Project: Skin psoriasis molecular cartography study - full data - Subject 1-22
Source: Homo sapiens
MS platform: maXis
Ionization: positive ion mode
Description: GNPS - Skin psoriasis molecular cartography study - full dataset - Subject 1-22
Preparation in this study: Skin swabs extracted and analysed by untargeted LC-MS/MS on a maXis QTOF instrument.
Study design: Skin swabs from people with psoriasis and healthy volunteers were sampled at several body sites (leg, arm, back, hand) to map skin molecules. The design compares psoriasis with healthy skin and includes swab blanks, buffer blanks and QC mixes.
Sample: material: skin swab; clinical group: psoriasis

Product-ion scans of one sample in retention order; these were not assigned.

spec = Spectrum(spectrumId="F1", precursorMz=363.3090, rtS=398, MZ=[135.8915,177.1040,195.1232,245.0615,280.1080,301.2104,307.2222,319.2368,321.2285,327.2787,341.8990,343.2236,361.2809,361.3645], height=[57,122,999,196,163,188,171,167,122,147,131,224,208,45])

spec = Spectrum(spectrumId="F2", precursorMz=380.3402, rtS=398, MZ=[89.0620,107.0729,115.0814,133.0852,176.9291,177.1077,195.1238,201.1128,233.1597,257.2359,257.2587,261.0570,301.2751,340.2579,343.2291,344.2223,363.3133,364.3115], height=[140,242,102,124,86,107,166,105,139,86,91,87,73,69,58,87,999,186])

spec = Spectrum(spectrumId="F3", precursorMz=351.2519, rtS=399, MZ=[151.0941,167.1773,219.1385,232.1046,266.9837,293.1279,327.1605,331.2994,346.9516,351.2535], height=[72,55,52,102,54,74,62,134,29,999])

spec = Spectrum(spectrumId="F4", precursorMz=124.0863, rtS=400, MZ=[123.0901,123.2050,124.0370,124.0866], height=[128,18,183,999])

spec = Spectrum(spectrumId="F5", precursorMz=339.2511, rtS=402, MZ=[209.1327,255.1712,303.2307,321.2730,323.2456,337.0225,337.2326], height=[999,648,553,729,445,580,688])

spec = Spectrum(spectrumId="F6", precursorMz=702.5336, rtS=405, MZ=[133.0840,134.0874,171.0953,175.0979,177.1095,178.1118,183.1179,207.0771,281.1677,319.0437,328.2000,375.1991,421.1897,503.2957,645.0272,654.5406,685.4912,702.5330], height=[394,149,126,110,230,133,104,143,116,137,120,114,112,336,168,106,108,999])

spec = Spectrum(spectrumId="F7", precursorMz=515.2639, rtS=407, MZ=[90.0624,145.1015,157.1171,161.1354,168.1092,181.0462,239.1532,287.2076,297.2357,309.1856,381.1493,384.2478,395.3124,436.3128,452.2424,513.2770,513.3522,515.2577], height=[55,45,55,43,44,41,94,46,45,34,39,55,79,54,50,57,189,999])

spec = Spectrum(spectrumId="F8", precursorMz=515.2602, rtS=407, MZ=[119.0888,121.1003,177.1639,183.0633,185.1481,202.1080,212.1155,239.1431,279.1203,307.2788,361.2410,397.2852,432.2283,435.3644,495.3513,513.3094,513.3539,515.2643], height=[128,123,156,135,205,116,184,208,113,111,113,99,118,180,125,109,487,999])

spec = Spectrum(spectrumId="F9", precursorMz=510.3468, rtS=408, MZ=[89.0559,121.1042,133.0857,177.1105,191.1144,283.1723,311.2939,312.2972,323.2569,327.2057,328.1986,329.2148,330.1588,397.2039,447.1491,457.2824,508.3056,510.3458], height=[100,84,57,316,57,50,999,284,74,399,55,55,99,61,51,76,76,816])

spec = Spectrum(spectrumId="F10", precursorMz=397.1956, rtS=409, MZ=[101.0579,133.0907,155.0694,195.1227,196.0230,203.1829,207.1334,273.1548,296.2888,339.2408,355.2882,362.2569,379.3246,395.2415,397.1994], height=[191,191,145,233,36,124,200,139,121,179,224,100,109,212,999])

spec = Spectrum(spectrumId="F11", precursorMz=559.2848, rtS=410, MZ=[102.1016,133.0817,163.1109,225.0683,227.1228,277.1740,347.2559,395.3337,427.3428,440.3399,477.3117,479.3356,479.4060,480.4011,497.3250,497.3904,556.3666,559.2897], height=[44,52,37,44,45,45,40,44,36,41,34,61,71,45,34,50,40,999])

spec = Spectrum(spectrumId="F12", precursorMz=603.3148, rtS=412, MZ=[166.1362,175.1090,177.1086,177.1293,201.1238,241.0732,255.2332,265.0960,309.2745,310.2722,331.1470,341.3082,483.3674,484.3730,522.2847,523.3448,523.4231,603.3150], height=[25,38,29,25,26,25,33,25,31,27,32,31,50,41,28,25,26,999])

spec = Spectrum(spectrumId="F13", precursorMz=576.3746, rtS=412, MZ=[129.0855,133.0849,142.0860,195.0627,265.1826,285.2862,313.2107,367.1059,386.2401,397.3604,411.2198,452.4453,479.3861,479.4308,485.0982,496.4223,497.4235,501.3728], height=[274,216,338,309,264,304,318,176,176,313,181,255,313,289,343,999,392,372])

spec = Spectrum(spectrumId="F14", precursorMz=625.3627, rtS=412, MZ=[247.9407,254.9259,268.9868,288.9424,329.9659,331.9557,333.9460,373.9751,393.9710,394.9685,395.9735,414.9815,525.4275,540.0023,545.4023,546.4034,622.0255,623.0340], height=[84,67,62,62,119,114,73,70,75,73,59,67,64,103,999,138,995,486])

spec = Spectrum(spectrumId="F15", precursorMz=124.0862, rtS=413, MZ=[123.0931,124.0375,124.0873], height=[136,158,999])

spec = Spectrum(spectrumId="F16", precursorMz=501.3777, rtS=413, MZ=[86.1056,105.0700,147.1189,175.1079,215.1357,283.1641,351.9493,441.2234,478.9075,481.2559,499.3907,501.3719], height=[172,125,143,96,141,40,90,83,34,25,128,999])

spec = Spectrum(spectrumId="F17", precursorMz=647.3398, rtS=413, MZ=[157.1000,161.0918,235.1534,239.0866,264.1534,265.1238,279.2075,347.2516,381.2409,392.3242,439.3501,471.2828,527.3896,528.3967,567.3860,567.4559,612.4830,647.3394], height=[7,8,8,24,8,7,7,8,8,7,11,8,83,21,14,13,9,999])

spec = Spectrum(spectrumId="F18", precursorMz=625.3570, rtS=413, MZ=[177.1079,290.9249,393.9745,413.9744,540.0054,545.4019,546.4026,547.4088,558.0049,622.0292,623.0319], height=[32,33,34,39,38,999,214,76,44,556,273])

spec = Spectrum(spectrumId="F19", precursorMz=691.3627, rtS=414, MZ=[177.1335,197.0105,202.1585,203.1259,221.1381,255.1293,273.1741,348.2529,401.2194,571.4111,572.4190,589.4138,590.4202,591.4355,592.4195,611.4460,688.5436,691.3670], height=[16,23,18,18,16,19,17,21,19,162,27,27,21,20,17,19,21,999])

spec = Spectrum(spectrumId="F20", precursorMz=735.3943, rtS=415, MZ=[125.1008,177.1182,205.1400,212.0369,223.1448,253.1797,308.1770,436.2799,615.4462,616.4413,633.4597,634.4572,635.4619,637.4554,655.5079,656.5005,733.4459,735.3917], height=[13,13,19,15,13,14,15,16,116,54,20,26,61,21,19,16,16,999])

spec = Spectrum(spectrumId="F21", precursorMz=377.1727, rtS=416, MZ=[106.0371,111.1178,145.0279,166.0780,167.1046,173.0284,175.1542,187.1034,195.1222,203.1421,233.0285,255.1417,271.7159,377.1750], height=[46,89,26,27,35,44,28,39,26,24,32,68,11,999])

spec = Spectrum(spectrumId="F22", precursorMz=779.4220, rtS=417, MZ=[165.0541,167.1076,208.0881,239.0942,433.2307,441.2273,450.2645,503.3121,659.4634,659.5039,677.4871,678.4857,679.4798,693.9896,699.5063,777.4769,777.5320,779.4182], height=[23,32,40,56,24,27,25,25,70,42,29,40,24,41,30,27,26,999])

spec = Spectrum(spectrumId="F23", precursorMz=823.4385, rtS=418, MZ=[115.0741,117.0909,197.1157,207.1740,223.1302,247.0958,269.1535,299.2029,301.1964,315.1546,317.3235,358.1831,441.2098,721.4941,772.5508,819.4794,819.5136,823.4478], height=[116,144,133,180,123,159,114,157,135,114,119,108,119,123,121,138,127,999])

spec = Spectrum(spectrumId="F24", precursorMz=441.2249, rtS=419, MZ=[151.0968,163.1488,191.1841,217.1918,235.1952,245.2299,256.2394,265.2622,309.2093,312.1877,315.1806,325.3192,362.2868,385.3004,425.3810,439.3428,439.3766,441.2261], height=[81,89,81,52,65,69,59,74,55,69,73,83,61,96,58,106,50,999])

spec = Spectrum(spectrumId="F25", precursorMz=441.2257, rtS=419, MZ=[97.1005,131.0720,173.0898,192.1833,220.1224,221.1386,238.1928,239.1456,244.1185,263.1946,273.1868,311.1147,333.2483,339.0858,349.0190,439.3159,439.3531,441.2238], height=[96,85,59,65,133,99,85,58,65,75,85,94,105,110,99,234,122,999])

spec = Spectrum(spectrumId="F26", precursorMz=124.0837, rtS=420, MZ=[123.0995,124.0399,124.0859], height=[50,140,999])

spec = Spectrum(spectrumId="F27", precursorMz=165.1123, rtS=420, MZ=[120.0752], height=[999])

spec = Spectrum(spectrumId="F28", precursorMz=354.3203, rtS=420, MZ=[77.0050,79.0222,89.0412,99.0615,117.0721,129.0754,131.0892,165.1312,212.1678,221.2286,235.2342,249.2507,263.2383,313.2932,331.3016,332.3069,333.2951,354.3180], height=[66,80,74,80,72,70,113,76,75,67,77,81,175,467,864,290,69,999])

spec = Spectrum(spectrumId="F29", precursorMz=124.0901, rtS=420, MZ=[107.0612,124.0877], height=[93,999])

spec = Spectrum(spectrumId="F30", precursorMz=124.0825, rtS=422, MZ=[124.0393,124.0873,124.2894], height=[228,999,23])
